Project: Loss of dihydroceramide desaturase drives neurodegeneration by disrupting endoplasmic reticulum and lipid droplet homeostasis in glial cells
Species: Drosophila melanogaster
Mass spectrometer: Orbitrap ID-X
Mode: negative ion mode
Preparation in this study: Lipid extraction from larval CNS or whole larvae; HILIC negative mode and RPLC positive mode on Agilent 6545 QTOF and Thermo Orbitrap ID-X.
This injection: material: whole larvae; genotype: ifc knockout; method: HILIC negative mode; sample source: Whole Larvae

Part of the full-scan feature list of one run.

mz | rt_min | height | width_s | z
165.040 | 3.86 | 3.6e5 | 9 | -
135.030 | 3.87 | 2.4e5 | 8 | -
191.056 | 3.88 | 5.9e5 | 6 | 1
130.087 | 3.89 | 6.7e6 | 3 | -
94.981 | 3.89 | 9.0e5 | 7 | -
94.981 | 3.92 | 9.3e5 | 2 | -
93.009 | 3.93 | 2.2e5 | 2 | -
89.024 | 3.95 | 2.2e5 | 14 | -
173.082 | 3.97 | 2.9e5 | 7 | 1
94.981 | 4.01 | 9.6e5 | 10 | -
130.087 | 4.01 | 5.0e6 | 11 | -
290.088 | 4.01 | 4.7e5 | 9 | 1
93.009 | 4.01 | 2.5e5 | 12 | -
149.045 | 4.01 | 2.0e5 | 7 | 1
167.021 | 4.05 | 3.5e6 | 2 | -
179.056 | 4.05 | 1.0e6 | 14 | 1
167.021 | 4.13 | 1.3e7 | 7 | 1
335.049 | 4.13 | 1.6e6 | 7 | 1
93.010 | 4.13 | 2.2e5 | 4 | -
148.044 | 4.15 | 8.6e5 | 8 | 1
130.087 | 4.17 | 1.4e6 | 5 | -
195.051 | 4.18 | 9.8e5 | 4 | -
94.981 | 4.21 | 9.6e5 | 2 | -
195.051 | 4.24 | 1.2e6 | 9 | 1
94.981 | 4.24 | 9.6e5 | 4 | -
93.010 | 4.24 | 2.4e5 | 3 | -
274.049 | 4.29 | 2.7e5 | 7 | 1
94.981 | 4.31 | 9.7e5 | 4 | -
94.981 | 4.33 | 9.8e5 | 2 | -
245.043 | 4.33 | 7.4e5 | 3 | 1
94.981 | 4.36 | 9.9e5 | 5 | -
245.043 | 4.36 | 7.5e5 | 4 | 1
93.010 | 4.37 | 2.2e5 | 4 | -
203.083 | 4.40 | 2.2e6 | 8 | 1
130.087 | 4.42 | 3.1e5 | 3 | -
175.025 | 4.44 | 5.3e6 | 3 | -
165.040 | 4.44 | 4.3e5 | 9 | -
94.981 | 4.48 | 9.4e5 | 4 | -
94.981 | 4.49 | 8.9e5 | 1 | -
175.025 | 4.51 | 7.1e6 | 4 | 1
116.072 | 4.51 | 1.3e6 | 4 | 1
94.981 | 4.51 | 8.0e5 | 2 | -
93.010 | 4.53 | 2.0e5 | 3 | -
175.025 | 4.54 | 5.8e6 | 3 | -
94.981 | 4.54 | 8.6e5 | 3 | -
116.072 | 4.55 | 3.1e6 | 2 | -
94.981 | 4.57 | 8.0e5 | 2 | -
116.072 | 4.58 | 3.4e6 | 3 | 1
94.981 | 4.59 | 7.6e5 | 2 | -
114.056 | 4.59 | 6.8e5 | 2 | -
176.028 | 4.59 | 2.2e5 | 2 | -
94.981 | 4.62 | 7.4e5 | 2 | -
116.072 | 4.63 | 3.2e6 | 3 | 1
114.056 | 4.64 | 3.8e6 | 1 | -
94.981 | 4.64 | 7.0e5 | 7 | -
114.056 | 4.65 | 5.2e6 | 2 | -
116.072 | 4.65 | 2.4e6 | 2 | 1
114.056 | 4.68 | 1.2e7 | 4 | -
195.051 | 4.68 | 2.1e5 | 2 | -
116.072 | 4.71 | 7.9e5 | 10 | -
114.056 | 4.73 | 1.4e7 | 2 | 1
114.056 | 4.74 | 1.3e7 | 1 | 1
115.059 | 4.74 | 7.4e5 | 6 | 1
157.037 | 4.74 | 3.7e5 | 2 | -
195.051 | 4.76 | 8.2e5 | 5 | -
110.985 | 4.76 | 2.3e5 | 3 | -
94.981 | 4.77 | 5.7e5 | 3 | -
114.056 | 4.77 | 1.2e7 | 2 | -
157.037 | 4.77 | 5.4e5 | 2 | -
114.056 | 4.79 | 1.0e7 | 2 | -
110.985 | 4.79 | 2.8e5 | 10 | -
157.037 | 4.81 | 6.8e5 | 7 | 1
114.056 | 4.82 | 6.4e6 | 2 | -
114.056 | 4.85 | 5.8e6 | 2 | 1
94.981 | 4.86 | 7.3e5 | 5 | -
282.084 | 4.91 | 4.2e5 | 8 | 1
93.009 | 4.91 | 2.4e5 | 27 | -
180.067 | 4.96 | 4.7e6 | 2 | -
93.010 | 4.97 | 2.1e5 | 3 | -
163.040 | 4.98 | 2.6e5 | 2 | -
157.037 | 4.98 | 2.4e5 | 9 | -
94.981 | 4.99 | 7.3e5 | 3 | -
119.050 | 4.99 | 2.2e5 | 2 | -
119.050 | 5.01 | 3.8e5 | 2 | -
161.046 | 5.01 | 2.3e5 | 9 | -
180.067 | 5.03 | 3.1e7 | 3 | -
94.981 | 5.03 | 8.0e5 | 2 | -
94.981 | 5.04 | 8.3e5 | 9 | -
119.050 | 5.04 | 5.7e5 | 7 | 1
180.067 | 5.05 | 3.2e7 | 4 | 1
163.040 | 5.06 | 6.7e5 | 8 | 1
93.035 | 5.07 | 2.7e5 | 9 | -
341.171 | 5.09 | 2.0e5 | 7 | 1
164.039 | 5.12 | 3.4e5 | 7 | -
119.050 | 5.13 | 2.7e5 | 2 | -
181.071 | 5.16 | 1.3e6 | 2 | -
94.981 | 5.17 | 7.3e5 | 2 | -
93.010 | 5.18 | 2.1e5 | 8 | -
94.981 | 5.20 | 7.8e5 | 2 | -
114.056 | 5.26 | 4.6e5 | 7 | -
93.009 | 5.27 | 2.4e5 | 22 | -
94.981 | 5.28 | 8.8e5 | 10 | -
124.007 | 5.32 | 2.0e6 | 3 | -
89.024 | 5.34 | 4.9e5 | 3 | -
71.014 | 5.34 | 3.6e5 | 4 | -
114.056 | 5.34 | 3.5e5 | 2 | -
101.024 | 5.36 | 5.1e5 | 4 | -
113.024 | 5.36 | 5.0e5 | 2 | -
337.077 | 5.36 | 4.2e5 | 9 | 1
143.035 | 5.36 | 3.8e5 | 3 | -
124.007 | 5.38 | 2.5e6 | 6 | 1
101.024 | 5.39 | 5.9e5 | 3 | -
215.033 | 5.39 | 2.8e5 | 12 | -
367.105 | 5.40 | 6.1e5 | 10 | 1
143.035 | 5.40 | 4.5e5 | 6 | -
89.024 | 5.41 | 6.9e5 | 5 | 1
101.024 | 5.41 | 5.9e5 | 8 | -
71.014 | 5.42 | 4.5e5 | 8 | -
119.035 | 5.42 | 2.1e5 | 16 | -
89.024 | 5.44 | 7.0e5 | 6 | -
180.067 | 5.44 | 2.6e5 | 5 | -
179.056 | 5.47 | 1.1e6 | 16 | 1
161.045 | 5.47 | 3.2e5 | 21 | -
94.981 | 5.47 | 8.4e5 | 2 | -
526.120 | 5.48 | 4.1e5 | 8 | 1
202.079 | 5.48 | 2.4e5 | 13 | -
118.051 | 5.49 | 2.2e6 | 3 | -
114.056 | 5.50 | 3.9e5 | 9 | -
94.981 | 5.51 | 8.4e5 | 3 | -
114.056 | 5.51 | 3.6e5 | 2 | -
346.055 | 5.52 | 5.6e6 | 10 | 1
74.025 | 5.52 | 2.5e5 | 7 | 1
118.051 | 5.53 | 2.6e6 | 5 | 1
249.055 | 5.53 | 2.3e5 | 9 | 1
101.024 | 5.54 | 3.9e5 | 2 | -
298.114 | 5.54 | 3.1e5 | 8 | 1
89.024 | 5.54 | 5.9e5 | 3 | -
89.024 | 5.56 | 6.3e5 | 6 | -
118.051 | 5.57 | 2.4e6 | 4 | -
94.981 | 5.57 | 8.7e5 | 3 | -
114.056 | 5.57 | 3.1e5 | 2 | -
267.072 | 5.61 | 2.9e5 | 7 | 1
118.051 | 5.61 | 1.2e6 | 3 | -
94.981 | 5.61 | 8.4e5 | 5 | -
117.019 | 5.63 | 3.9e6 | 2 | 1
146.046 | 5.66 | 6.3e6 | 3 | -
102.056 | 5.66 | 4.6e5 | 4 | -
128.035 | 5.68 | 8.4e5 | 2 | -
113.024 | 5.68 | 6.3e5 | 4 | 1
117.019 | 5.68 | 5.6e6 | 3 | 1
143.035 | 5.69 | 4.4e5 | 19 | 1
71.014 | 5.70 | 3.7e5 | 7 | -
146.046 | 5.71 | 1.1e7 | 1 | -
101.024 | 5.71 | 6.0e5 | 8 | 1
117.019 | 5.71 | 6.6e6 | 9 | 1
102.056 | 5.71 | 7.8e5 | 4 | -
113.024 | 5.71 | 6.7e5 | 8 | -
146.046 | 5.72 | 1.1e7 | 4 | 1
73.029 | 5.72 | 3.8e5 | 7 | 1
128.035 | 5.73 | 1.4e6 | 2 | -
94.981 | 5.74 | 6.4e5 | 4 | -
146.046 | 5.75 | 1.3e7 | 2 | 1
128.035 | 5.76 | 1.5e6 | 6 | 1
101.024 | 5.76 | 4.8e5 | 5 | -
89.024 | 5.76 | 4.5e5 | 2 | -
94.981 | 5.77 | 6.5e5 | 6 | -
102.056 | 5.78 | 8.5e5 | 3 | -
88.040 | 5.78 | 7.5e5 | 2 | -
89.024 | 5.78 | 4.7e5 | 2 | -
146.046 | 5.79 | 1.3e7 | 2 | 1
306.076 | 5.79 | 4.7e6 | 9 | 1
102.056 | 5.79 | 7.8e5 | 2 | -
143.035 | 5.79 | 2.6e5 | 1 | -
152.534 | 5.79 | 2.4e5 | 7 | -
88.040 | 5.80 | 1.7e6 | 2 | -
118.023 | 5.80 | 2.1e5 | 3 | -
89.024 | 5.81 | 3.9e5 | 5 | -
143.035 | 5.81 | 2.3e5 | 5 | -
154.062 | 5.81 | 2.2e5 | 1 | -
113.024 | 5.82 | 2.7e5 | 5 | -
88.040 | 5.83 | 3.0e6 | 2 | -
101.024 | 5.83 | 2.1e5 | 2 | -
113.024 | 5.84 | 2.0e5 | 3 | -
154.062 | 5.84 | 3.3e6 | 2 | 1
174.041 | 5.84 | 1.3e6 | 2 | 1
128.035 | 5.84 | 8.9e5 | 4 | -
94.981 | 5.84 | 6.2e5 | 2 | -
88.040 | 5.86 | 4.3e6 | 5 | 1
147.049 | 5.86 | 3.6e5 | 3 | -
114.056 | 5.88 | 2.3e5 | 4 | -
94.981 | 5.90 | 6.0e5 | 2 | -
88.040 | 5.91 | 4.1e6 | 4 | 1
146.046 | 5.91 | 2.8e6 | 4 | -
154.062 | 5.92 | 9.7e6 | 5 | 1
93.046 | 5.92 | 4.4e5 | 9 | 1
366.049 | 5.92 | 3.9e5 | 8 | 1
110.072 | 5.92 | 2.4e5 | 10 | 1
155.065 | 5.94 | 6.3e5 | 3 | 1
132.030 | 5.98 | 5.4e5 | 3 | -
94.981 | 5.98 | 6.0e5 | 2 | -
171.006 | 5.98 | 3.4e5 | 2 | -
117.019 | 5.99 | 6.1e5 | 5 | -
94.981 | 6.01 | 6.5e5 | 6 | -
132.030 | 6.02 | 6.5e5 | 7 | 1
93.046 | 6.03 | 2.7e5 | 4 | -
131.046 | 6.06 | 1.4e6 | 3 | -
117.019 | 6.06 | 4.4e5 | 2 | -
88.040 | 6.06 | 7.1e5 | 9 | -
145.062 | 6.07 | 4.9e6 | 3 | -
147.030 | 6.07 | 1.2e6 | 2 | -
171.006 | 6.10 | 7.2e6 | 4 | -
94.981 | 6.10 | 5.7e5 | 3 | -
78.959 | 6.10 | 2.2e5 | 4 | -
113.036 | 6.11 | 2.3e5 | 8 | -
145.062 | 6.13 | 9.2e6 | 3 | -
147.030 | 6.13 | 4.0e6 | 3 | -
215.115 | 6.13 | 3.3e5 | 3 | -
131.046 | 6.14 | 1.6e6 | 5 | 1
171.006 | 6.15 | 9.2e6 | 6 | 1
343.019 | 6.15 | 1.6e6 | 7 | 1
145.062 | 6.16 | 1.1e7 | 2 | 1
147.030 | 6.16 | 8.3e6 | 2 | 1
215.115 | 6.16 | 4.7e5 | 2 | -
128.035 | 6.16 | 5.5e5 | 9 | 1
127.051 | 6.17 | 1.1e6 | 7 | -
96.970 | 6.19 | 4.1e5 | 2 | -
146.065 | 6.20 | 5.9e5 | 6 | 1
147.030 | 6.21 | 1.3e7 | 3 | 1
101.024 | 6.21 | 4.3e5 | 14 | 1
129.019 | 6.23 | 1.8e6 | 4 | 1
94.981 | 6.23 | 4.5e5 | 3 | -
129.019 | 6.23 | 1.7e6 | 6 | 1
128.035 | 6.23 | 3.9e5 | 9 | -
96.970 | 6.24 | 1.3e6 | 2 | -
154.062 | 6.25 | 8.7e5 | 9 | -
244.059 | 6.25 | 4.1e5 | 3 | -
96.970 | 6.26 | 1.7e6 | 3 | -
96.970 | 6.26 | 1.9e6 | 2 | -
341.108 | 6.26 | 4.4e5 | 8 | 1
78.959 | 6.26 | 2.9e5 | 10 | -
147.030 | 6.28 | 9.3e6 | 2 | 1
94.981 | 6.28 | 4.4e5 | 1 | -
96.970 | 6.29 | 2.1e6 | 3 | -
182.059 | 6.31 | 5.0e5 | 9 | 1
244.059 | 6.32 | 6.7e5 | 4 | 1
88.040 | 6.32 | 5.4e5 | 8 | -
94.981 | 6.32 | 5.4e5 | 4 | -
147.030 | 6.33 | 5.9e6 | 5 | -
104.035 | 6.33 | 9.3e5 | 4 | 1
74.025 | 6.33 | 5.0e5 | 4 | -
78.959 | 6.33 | 2.7e5 | 5 | -
244.059 | 6.34 | 7.1e5 | 2 | -
93.010 | 6.34 | 2.0e5 | 3 | -
88.040 | 6.35 | 4.0e5 | 2 | -
104.035 | 6.37 | 8.2e5 | 5 | 1
129.019 | 6.37 | 3.3e5 | 4 | -
74.025 | 6.38 | 3.9e5 | 5 | 1
78.959 | 6.41 | 3.9e5 | 1 | -
96.970 | 6.41 | 1.8e6 | 2 | -
104.035 | 6.41 | 4.8e5 | 3 | -
161.045 | 6.41 | 2.5e5 | 12 | -
194.947 | 6.42 | 4.0e5 | 2 | -
96.970 | 6.43 | 4.2e6 | 3 | -
214.049 | 6.45 | 1.5e6 | 2 | -
96.970 | 6.46 | 4.6e6 | 2 | -
78.959 | 6.46 | 1.3e6 | 2 | -
147.030 | 6.46 | 6.1e5 | 3 | -
258.039 | 6.48 | 3.8e5 | 8 | 1
78.959 | 6.50 | 1.7e6 | 4 | 1
96.970 | 6.53 | 7.0e6 | 5 | -
214.049 | 6.53 | 3.0e6 | 7 | 1
194.947 | 6.53 | 2.4e6 | 7 | -
133.014 | 6.53 | 1.2e6 | 2 | -
292.924 | 6.53 | 9.4e5 | 7 | 1
176.936 | 6.53 | 7.6e5 | 4 | -
312.025 | 6.53 | 3.2e5 | 7 | 1
96.970 | 6.54 | 6.4e6 | 2 | 1
96.970 | 6.55 | 6.3e6 | 3 | 1
78.959 | 6.55 | 1.6e6 | 4 | -
94.981 | 6.55 | 2.7e5 | 3 | -
96.970 | 6.57 | 5.4e6 | 3 | -
134.017 | 6.57 | 2.7e5 | 2 | -
115.004 | 6.58 | 5.1e5 | 4 | -
176.936 | 6.59 | 5.5e5 | 3 | -
176.936 | 6.62 | 2.9e5 | 2 | -
78.959 | 6.63 | 9.1e5 | 3 | -
275.022 | 6.63 | 6.6e5 | 7 | 1
115.004 | 6.64 | 8.5e5 | 3 | 1
78.959 | 6.65 | 5.3e5 | 2 | -
133.014 | 6.66 | 1.4e7 | 6 | 1
606.075 | 6.66 | 7.7e5 | 6 | 1
347.039 | 6.67 | 4.7e5 | 7 | 1
78.959 | 6.67 | 4.3e5 | 2 | -
96.970 | 6.68 | 1.4e6 | 2 | -
94.981 | 6.69 | 3.7e5 | 2 | -
133.014 | 6.71 | 1.2e7 | 4 | -
115.004 | 6.71 | 9.5e5 | 9 | 1
161.045 | 6.71 | 5.6e5 | 7 | -
94.981 | 6.73 | 5.3e5 | 3 | -
439.086 | 6.74 | 9.9e5 | 5 | 1
475.131 | 6.74 | 4.7e5 | 11 | -
781.203 | 6.74 | 3.9e5 | 5 | 1
134.018 | 6.75 | 3.8e5 | 5 | -
94.981 | 6.76 | 6.5e5 | 9 | -
128.035 | 6.76 | 2.0e5 | 9 | -
745.227 | 6.76 | 2.3e5 | 8 | 1
202.072 | 6.77 | 2.8e5 | 3 | -
384.114 | 6.78 | 2.2e6 | 9 | -
202.084 | 6.78 | 4.4e5 | 3 | -
202.088 | 6.78 | 2.0e5 | 6 | -
368.119 | 6.78 | 2.0e5 | 9 | -
88.040 | 6.79 | 2.4e5 | 13 | -
96.970 | 6.79 | 5.0e5 | 3 | -
140.012 | 6.80 | 1.3e6 | 3 | -
683.226 | 6.81 | 7.3e6 | 9 | 1
341.108 | 6.82 | 3.5e7 | 11 | 1
401.130 | 6.82 | 2.6e6 | 10 | 1
482.129 | 6.82 | 1.7e6 | 9 | 1
824.247 | 6.82 | 9.2e5 | 7 | 1
202.079 | 6.82 | 5.4e5 | 14 | -
202.085 | 6.82 | 4.7e5 | 8 | -
924.796 | 6.82 | 3.1e5 | 4 | 2
202.086 | 6.82 | 2.7e5 | 8 | -
333.059 | 6.83 | 3.0e5 | 8 | 1
385.118 | 6.83 | 2.1e5 | 9 | -
202.071 | 6.85 | 2.8e5 | 5 | -
78.959 | 6.88 | 4.2e5 | 8 | -
88.040 | 6.88 | 2.0e5 | 3 | 1
178.051 | 6.88 | 2.0e5 | 36 | -
140.012 | 6.89 | 2.0e6 | 9 | -
341.097 | 6.90 | 2.0e5 | 4 | 1
202.072 | 6.91 | 2.3e5 | 4 | -
128.035 | 6.94 | 2.1e5 | 8 | -
96.970 | 6.95 | 2.4e5 | 3 | -
96.970 | 7.03 | 2.6e5 | 9 | -
601.139 | 7.03 | 2.1e5 | 8 | 1
426.022 | 7.05 | 7.9e5 | 7 | 1
94.981 | 7.18 | 4.2e5 | 5 | -
259.023 | 7.19 | 2.3e6 | 4 | -
289.033 | 7.20 | 6.2e5 | 7 | 1
173.009 | 7.21 | 5.9e5 | 8 | 1
93.009 | 7.21 | 2.4e5 | 13 | -
94.981 | 7.24 | 4.0e5 | 3 | -
94.981 | 7.27 | 3.9e5 | 5 | -
161.046 | 7.33 | 4.2e5 | 18 | -
266.088 | 7.34 | 8.4e5 | 8 | 1
503.162 | 7.35 | 4.5e5 | 7 | 1
94.981 | 7.37 | 4.0e5 | 6 | -
96.960 | 7.41 | 2.7e5 | 6 | -
362.050 | 7.41 | 2.3e5 | 7 | 1
289.115 | 7.44 | 2.0e5 | 6 | 1
94.981 | 7.55 | 4.5e5 | 13 | -
96.970 | 7.55 | 3.4e5 | 7 | -
78.959 | 7.55 | 2.2e5 | 2 | -
259.023 | 7.56 | 7.7e6 | 6 | 1
260.033 | 7.56 | 4.9e6 | 2 | -
88.040 | 7.56 | 2.1e5 | 3 | -
519.053 | 7.57 | 5.5e5 | 5 | -
128.035 | 7.57 | 2.5e5 | 20 | 1
202.069 | 7.57 | 2.0e5 | 3 | -
202.079 | 7.58 | 5.7e5 | 9 | -
202.085 | 7.58 | 5.2e5 | 3 | -
93.009 | 7.58 | 2.5e5 | 4 | -
202.084 | 7.58 | 2.2e5 | 3 | -
202.071 | 7.59 | 4.9e5 | 3 | -
520.064 | 7.60 | 1.0e6 | 4 | -
341.108 | 7.60 | 4.2e5 | 2 | 1
503.163 | 7.60 | 2.7e5 | 4 | -
133.014 | 7.60 | 2.3e5 | 2 | -
260.033 | 7.61 | 1.3e7 | 6 | 1
522.078 | 7.61 | 2.8e5 | 7 | 1
129.513 | 7.63 | 4.1e5 | 7 | -
94.981 | 7.63 | 3.7e5 | 4 | -
180.067 | 7.63 | 1.0e6 | 6 | 1
78.959 | 7.63 | 7.8e5 | 4 | -
521.074 | 7.66 | 1.8e6 | 7 | -
78.959 | 7.66 | 7.2e5 | 5 | -
96.960 | 7.72 | 7.0e5 | 3 | -
78.959 | 7.72 | 3.8e5 | 3 | -
180.067 | 7.72 | 3.6e5 | 2 | -
205.035 | 7.73 | 2.0e5 | 6 | 1
96.960 | 7.74 | 9.1e5 | 3 | -
96.960 | 7.77 | 9.6e5 | 8 | -
94.981 | 7.78 | 3.2e5 | 3 | -
665.215 | 7.83 | 3.0e5 | 9 | -
94.981 | 7.85 | 3.4e5 | 3 | -
93.009 | 7.85 | 2.5e5 | 3 | -
421.075 | 7.86 | 2.9e5 | 7 | 1
96.960 | 7.89 | 4.4e5 | 6 | -
93.009 | 7.90 | 2.2e5 | 5 | -
94.981 | 7.96 | 3.3e5 | 2 | -
94.981 | 7.98 | 3.4e5 | 2 | -
93.009 | 8.00 | 2.1e5 | 3 | -
94.981 | 8.01 | 3.5e5 | 3 | -
242.115 | 8.05 | 2.3e5 | 9 | 1
94.981 | 8.08 | 3.3e5 | 11 | -
93.009 | 8.08 | 2.3e5 | 6 | -
191.020 | 8.15 | 5.5e6 | 3 | -
93.010 | 8.20 | 2.2e5 | 9 | -
111.009 | 8.21 | 7.9e5 | 6 | 1
